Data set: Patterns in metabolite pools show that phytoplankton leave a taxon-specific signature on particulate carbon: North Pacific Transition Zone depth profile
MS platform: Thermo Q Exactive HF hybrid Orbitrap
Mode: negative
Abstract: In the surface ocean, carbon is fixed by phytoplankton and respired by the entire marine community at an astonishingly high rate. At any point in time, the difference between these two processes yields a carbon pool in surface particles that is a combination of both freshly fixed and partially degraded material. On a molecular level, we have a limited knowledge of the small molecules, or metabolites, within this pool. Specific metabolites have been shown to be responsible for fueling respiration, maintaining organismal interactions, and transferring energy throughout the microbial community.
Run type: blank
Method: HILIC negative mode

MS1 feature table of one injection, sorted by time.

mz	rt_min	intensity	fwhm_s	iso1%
145.051	0.98	2.0e5	6	-
104.042	0.98	9.4e4	7	-
61.010	1.00	1.7e5	11	-
194.868	1.00	1.4e5	22	-
199.170	1.01	1.1e5	6	-
130.930	1.04	1.3e5	19	-
61.027	1.06	3.7e5	7	-
256.086	1.06	1.4e5	29	-
226.054	1.06	1.1e5	9	-
82.040	1.07	2.1e5	12	-
100.039	1.07	1.2e5	5	-
157.015	1.07	1.2e5	5	-
293.176	1.09	1.4e5	12	-
158.008	1.09	1.3e5	6	-
171.066	1.09	9.6e4	5	-
212.835	1.10	1.3e5	25	-
89.023	1.13	1.8e5	27	-
76.969	1.13	1.1e5	8	-
227.579	1.15	2.5e5	20	-
61.037	1.17	1.9e5	46	-
196.866	1.18	1.3e5	12	-
151.039	1.18	1.1e5	18	-
381.204	1.21	1.9e5	180	-
227.202	1.21	1.5e5	16	-
129.055	1.21	1.5e5	24	-
238.109	1.24	1.8e5	118	-
95.979	1.24	1.2e5	7	-
227.576	1.26	2.3e5	16	-
61.009	1.26	2.2e5	27	-
61.006	1.26	1.5e5	13	-
157.015	1.27	1.1e5	7	-
60.957	1.29	3.1e5	23	-
103.998	1.32	1.6e5	59	-
117.018	1.35	9.7e4	17	-
371.944	1.36	4.8e5	5	-
389.924	1.36	4.6e5	5	-
391.921	1.36	2.3e5	5	-
355.962	1.36	1.9e5	4	-
413.878	1.36	1.8e5	5	-
249.970	1.36	1.2e5	8	-
388.925	1.38	4.7e5	4	-
373.941	1.38	3.8e5	4	-
335.967	1.38	2.4e5	4	-
336.966	1.38	2.1e5	5	-
104.042	1.38	1.4e5	6	-
262.125	1.39	3.6e5	5	-
60.975	1.39	2.0e5	9	-
271.148	1.41	4.1e5	4	-
91.029	1.42	4.4e5	12	-
92.024	1.42	2.9e5	9	-
82.029	1.42	2.2e5	16	-
81.045	1.42	2.1e5	26	-
157.015	1.44	1.9e5	6	-
89.023	1.44	1.3e5	10	-
99.925	1.44	1.2e5	22	-
157.050	1.46	1.2e5	19	-
210.059	1.47	1.5e5	14	-
196.867	1.47	1.4e5	15	-
61.004	1.49	2.6e5	10	-
61.017	1.49	2.4e5	8	-
339.200	1.49	1.8e5	5	-
99.019	1.49	1.3e5	7	-
151.039	1.50	1.0e5	5	-
100.960	1.52	1.9e5	13	-
91.039	1.52	1.1e5	11	-
346.244	1.53	3.9e5	7	-
165.040	1.53	2.0e5	5	-
305.243	1.53	1.8e5	7	-
256.086	1.53	1.2e5	17	-
314.302	1.55	3.7e5	5	-
308.265	1.55	2.4e5	7	-
337.216	1.55	2.0e5	5	-
341.260	1.56	4.4e5	7	-
273.187	1.56	4.1e5	5	-
281.249	1.56	4.0e5	8	-
275.202	1.56	3.2e5	6	-
227.572	1.56	2.5e5	33	-
340.252	1.56	2.3e5	7	-
325.202	1.56	1.9e5	5	-
451.407	1.56	1.3e5	5	-
117.018	1.56	1.2e5	16	-
269.249	1.56	9.8e4	5	-
253.218	1.58	4.5e5	5	-
326.272	1.58	3.9e5	5	-
203.111	1.58	2.6e5	5	-
362.240	1.58	2.0e5	7	-
560.877	1.58	1.8e5	39	-
297.244	1.58	1.6e5	7	-
130.930	1.58	1.6e5	11	-
247.171	1.59	3.6e5	5	-
336.224	1.59	3.1e5	9	-
269.213	1.59	2.8e5	7	-
241.218	1.59	2.4e5	6	-
355.239	1.59	1.9e5	6	-
61.036	1.59	1.9e5	8	-
98.024	1.59	1.3e5	8	-
323.223	1.59	1.3e5	5	-
359.224	1.61	3.9e5	8	-
235.101	1.61	3.3e5	5	-
333.208	1.61	3.1e5	9	-
225.186	1.61	2.4e5	5	-
375.219	1.61	2.3e5	7	-
356.247	1.61	2.1e5	6	-
334.208	1.61	1.7e5	5	-
158.008	1.61	8.6e4	6	-
354.234	1.62	4.6e5	10	-
220.147	1.62	3.7e5	7	-
358.262	1.62	3.3e5	8	-
289.182	1.62	2.8e5	5	-
291.197	1.62	1.8e5	5	-
352.219	1.62	1.6e5	6	-
378.234	1.62	1.5e5	6	-
305.176	1.64	2.3e5	7	-
575.254	1.64	1.3e5	6	-
271.229	1.65	3.0e5	6	-
307.192	1.65	2.1e5	5	-
347.200	1.65	1.7e5	5	-
371.233	1.65	1.4e5	5	-
337.239	1.65	1.4e5	6	-
151.039	1.65	1.3e5	9	-
185.154	1.67	2.5e5	5	-
412.240	1.67	1.3e5	6	-
162.982	1.68	4.2e5	4	-
401.089	1.68	2.8e5	5	-
247.134	1.68	2.4e5	5	-
103.998	1.68	1.6e5	9	-
157.015	1.68	1.5e5	16	-
263.130	1.68	1.4e5	6	-
129.055	1.68	1.4e5	21	-
309.208	1.68	1.4e5	7	-
88.987	1.68	7.0e4	7	-
311.187	1.70	3.5e5	6	-
72.992	1.70	1.3e5	27	-
186.154	1.71	3.1e5	4	-
527.254	1.71	1.6e5	5	-
173.118	1.74	2.8e5	5	-
382.265	1.74	2.4e5	7	-
377.234	1.74	2.1e5	11	-
296.094	1.74	1.9e5	6	-
209.095	1.74	1.7e5	5	-
165.040	1.74	1.3e5	6	-
426.839	1.76	3.2e5	48	-
169.086	1.76	1.5e5	7	-
227.568	1.78	2.2e5	24	-
61.027	1.81	3.8e5	9	-
221.969	1.82	2.8e5	7	-
98.024	1.82	1.0e5	7	-
220.970	1.84	3.3e5	6	-
212.835	1.84	2.6e5	15	-
61.010	1.84	1.6e5	7	-
203.869	1.86	4.4e5	126	-
207.103	1.86	2.7e5	4	-
421.169	1.86	1.1e5	7	-
216.831	1.86	1.1e5	8	-
351.219	1.87	1.8e5	7	-
139.112	1.87	1.3e5	5	-
136.051	1.87	1.1e5	16	-
183.102	1.89	4.4e5	6	-
356.250	1.89	3.1e5	7	-
351.137	1.89	1.7e5	4	-
241.996	1.89	1.3e5	7	-
104.042	1.89	1.3e5	19	-
213.073	1.95	1.1e5	7	-
217.978	1.98	1.0e5	5	-
60.957	2.01	4.1e5	90	-
157.015	2.01	1.2e5	30	-
199.170	2.01	9.4e4	9	-
149.076	2.03	1.2e5	5	-
82.029	2.04	4.8e5	7	-
82.040	2.04	4.5e5	7	-
171.067	2.04	3.2e5	7	-
134.035	2.04	3.2e5	7	-
123.055	2.04	2.9e5	6	-
145.086	2.04	1.6e5	5	-
117.928	2.04	1.2e5	28	-
112.985	2.07	4.0e5	6	-
60.957	2.07	3.3e5	14	-
214.833	2.09	2.1e5	68	-
129.055	2.12	1.9e5	62	-
61.009	2.13	2.3e5	39	-
98.024	2.13	1.4e5	14	-
383.097	2.15	3.6e5	5	-
428.838	2.15	2.1e5	25	-
61.037	2.15	1.8e5	15	-
107.049	2.15	8.6e4	17	-
227.564	2.16	2.5e5	38	-
213.073	2.16	1.3e5	9	-
125.060	2.16	1.2e5	9	-
112.998	2.18	1.4e5	20	-
228.161	2.19	2.3e5	4	-
154.087	2.19	1.6e5	9	-
138.019	2.21	2.2e5	22	-
61.003	2.22	2.2e5	21	-
151.039	2.22	1.8e5	30	-
238.128	2.22	1.2e5	7	-
76.969	2.22	9.9e4	7	-
61.027	2.24	3.2e5	26	-
199.097	2.24	2.3e5	14	-
60.974	2.24	2.1e5	39	-
171.066	2.25	1.9e5	7	-
163.076	2.25	1.7e5	9	-
104.042	2.25	1.1e5	17	-
135.044	2.27	2.5e5	5	-
157.050	2.29	2.7e5	8	-
101.035	2.29	2.7e5	10	-
60.979	2.33	1.9e5	27	-
72.992	2.33	1.9e5	29	-
137.940	2.35	3.6e5	27	-
209.046	2.35	2.5e5	11	-
76.969	2.35	1.1e5	6	-
143.034	2.36	2.2e5	19	-
249.970	2.36	1.0e5	6	-
68.013	2.38	3.6e5	5	-
82.040	2.38	3.3e5	5	-
123.055	2.38	3.3e5	4	-
92.024	2.38	3.3e5	5	-
82.029	2.38	2.6e5	13	-
81.045	2.38	2.5e5	7	-
136.051	2.38	2.1e5	5	-
124.051	2.38	2.1e5	6	-
98.024	2.38	1.7e5	33	-
110.035	2.38	1.5e5	5	-
158.008	2.39	8.0e4	5	-
61.037	2.41	1.9e5	8	-
96.969	2.41	1.5e5	34	-
421.169	2.41	1.3e5	7	-
135.029	2.41	9.1e4	8	-
256.086	2.42	2.2e5	51	-
355.099	2.44	1.3e5	11	-
240.088	2.44	1.1e5	5	-
213.073	2.45	1.4e5	35	-
346.873	2.50	1.6e5	10	-
338.910	2.50	1.2e5	8	-
117.091	2.50	1.1e5	20	-
226.054	2.52	1.2e5	27	-
61.036	2.53	3.4e5	112	-
89.023	2.53	1.4e5	10	-
284.268	2.56	1.6e5	31	-
60.974	2.56	1.5e5	8	-
82.040	2.58	4.1e5	5	-
169.008	2.59	1.2e5	4	-
102.055	2.59	1.1e5	7	-
151.039	2.61	1.0e5	14	-
227.559	2.64	2.2e5	25	-
421.169	2.64	1.1e5	11	-
91.021	2.65	4.5e5	99	-
171.067	2.65	3.2e5	3	-
355.099	2.65	1.5e5	42	-
111.019	2.65	1.4e5	5	-
250.037	2.65	1.3e5	7	-
112.998	2.70	1.1e5	20	-
104.042	2.70	1.1e5	18	-
346.872	2.70	1.0e5	5	-
61.002	2.74	4.1e5	17	-
60.975	2.74	2.0e5	64	-
60.980	2.77	2.3e5	15	-
61.004	2.79	2.7e5	6	-
226.072	2.79	1.4e5	13	-
258.099	2.80	3.9e5	34	-
186.113	2.80	1.1e5	7	-
240.088	2.83	1.6e5	17	-
157.015	2.85	1.5e5	55	-
127.896	2.87	1.1e5	5	-
60.974	2.88	2.0e5	8	-
72.992	2.88	1.4e5	5	-
135.944	2.90	4.4e5	15	-
281.250	2.90	8.6e4	5	-
143.915	2.91	1.0e5	9	-
82.040	2.93	4.4e5	4	-
92.024	2.93	3.9e5	6	-
148.051	2.93	3.6e5	5	-
150.067	2.93	3.3e5	5	-
120.056	2.93	2.7e5	7	-
68.013	2.93	2.4e5	8	-
121.051	2.93	2.3e5	5	-
134.035	2.93	2.2e5	7	-
105.045	2.93	2.1e5	5	-
111.055	2.93	1.6e5	6	-
114.019	2.93	1.6e5	5	-
100.039	2.93	1.3e5	8	-
97.040	2.93	1.2e5	7	-
249.971	2.93	1.1e5	7	-
96.008	2.93	1.0e5	8	-
158.008	2.97	1.6e5	7	-
61.004	2.99	1.8e5	10	-
205.159	2.99	9.3e4	5	-
60.957	3.00	3.2e5	14	-
421.169	3.00	1.0e5	4	-
138.019	3.02	1.4e5	31	-
102.055	3.03	1.3e5	7	-
121.029	3.06	3.9e5	45	-
60.974	3.06	2.1e5	19	-
239.140	3.09	2.2e5	69	-
227.558	3.09	2.2e5	19	-
72.992	3.09	1.1e5	7	-
61.027	3.11	3.8e5	71	-
227.560	3.11	2.2e5	35	-
64.000	3.12	1.2e5	9	-
158.008	3.12	1.1e5	7	-
95.979	3.15	1.0e5	6	-
173.045	3.17	8.8e4	6	-
96.969	3.18	1.4e5	30	-
209.046	3.20	1.9e5	8	-
419.837	3.20	1.3e5	4	-
192.981	3.23	3.0e5	11	-
346.873	3.23	2.2e5	36	-
76.969	3.23	1.4e5	15	-
164.035	3.24	1.2e5	7	-
216.830	3.26	2.0e5	16	-
303.766	3.26	1.6e5	13	-
294.800	3.29	4.2e5	11	-
125.899	3.30	3.4e5	10	-
305.764	3.30	9.4e4	10	-
212.835	3.32	4.5e5	16	-
130.930	3.32	2.9e5	19	-
124.051	3.32	2.2e5	9	-
285.800	3.32	1.7e5	14	-
430.836	3.32	1.5e5	18	-
199.170	3.32	1.1e5	6	-
196.867	3.33	4.8e5	16	-
107.035	3.33	3.4e5	11	-
292.802	3.33	3.2e5	14	-
207.865	3.33	3.1e5	14	-
241.997	3.33	1.4e5	7	-
157.050	3.33	1.4e5	70	-
134.035	3.33	1.3e5	15	-
120.056	3.33	1.3e5	13	-
107.933	3.35	2.3e5	20	-
123.055	3.35	2.0e5	48	-
283.802	3.35	1.3e5	11	-
140.010	3.35	1.3e5	16	-
419.838	3.37	1.7e5	5	-
205.832	3.37	1.7e5	18	-
417.839	3.37	1.6e5	21	-
98.024	3.37	1.6e5	28	-
115.939	3.38	1.6e5	23	-
226.054	3.38	1.5e5	9	-
61.003	3.41	2.5e5	27	-
206.047	3.41	2.3e5	18	-
61.998	3.41	2.0e5	15	-
284.268	3.43	1.7e5	52	-
421.169	3.46	1.2e5	7	-
60.957	3.47	3.3e5	9	-
104.042	3.47	1.4e5	6	-
355.099	3.50	1.5e5	30	-
60.974	3.52	2.3e5	21	-
96.969	3.52	1.5e5	30	-
348.870	3.52	1.2e5	6	-
61.027	3.53	3.9e5	30	-
151.039	3.53	1.5e5	12	-
250.037	3.53	1.2e5	17	-
91.039	3.55	1.4e5	10	-
199.170	3.55	9.2e4	11	-
132.056	3.56	4.3e5	6	-
126.904	3.56	3.1e5	7	-
91.029	3.56	2.8e5	25	-
227.557	3.56	2.5e5	17	-
133.991	3.56	1.7e5	14	-
103.998	3.60	2.8e5	33	-
60.979	3.60	2.4e5	8	-
100.039	3.60	1.2e5	15	-
143.034	3.63	1.7e5	22	-
238.109	3.64	2.5e5	5	-
86.024	3.64	1.6e5	14	-
176.843	3.67	1.2e5	12	-
117.018	3.67	8.4e4	6	-
61.036	3.69	3.4e5	6	-
61.008	3.69	1.9e5	8	-
89.023	3.70	1.1e5	24	-
169.069	3.72	3.8e5	8	-
60.974	3.72	2.1e5	47	-
157.015	3.72	1.3e5	13	-
227.553	3.75	2.3e5	22	-
227.202	3.75	2.1e5	14	-
173.045	3.76	9.3e4	9	-
137.035	3.81	1.8e5	26	-
88.003	3.81	1.6e5	72	-
61.998	3.82	2.6e5	12	-
111.019	3.82	2.1e5	11	-
61.009	3.82	1.6e5	7	-
100.039	3.82	1.4e5	6	-
61.027	3.84	3.2e5	18	-
80.011	3.85	1.2e5	5	-
60.974	3.87	1.7e5	7	-
238.128	3.87	1.1e5	11	-
213.073	3.88	1.5e5	33	-
79.956	3.90	1.0e5	9	-
60.978	3.92	2.3e5	26	-
61.005	3.92	2.2e5	9	-
129.055	3.92	1.5e5	36	-
249.970	3.92	1.2e5	10	-
143.034	3.95	1.6e5	17	-
284.268	3.95	1.5e5	14	-
421.170	3.95	1.2e5	12	-
132.056	3.96	2.4e5	16	-
82.029	3.96	1.8e5	12	-
104.042	3.96	1.1e5	10	-
250.037	3.98	1.8e5	53	-
98.024	3.99	1.1e5	13	-
338.910	4.02	1.1e5	8	-
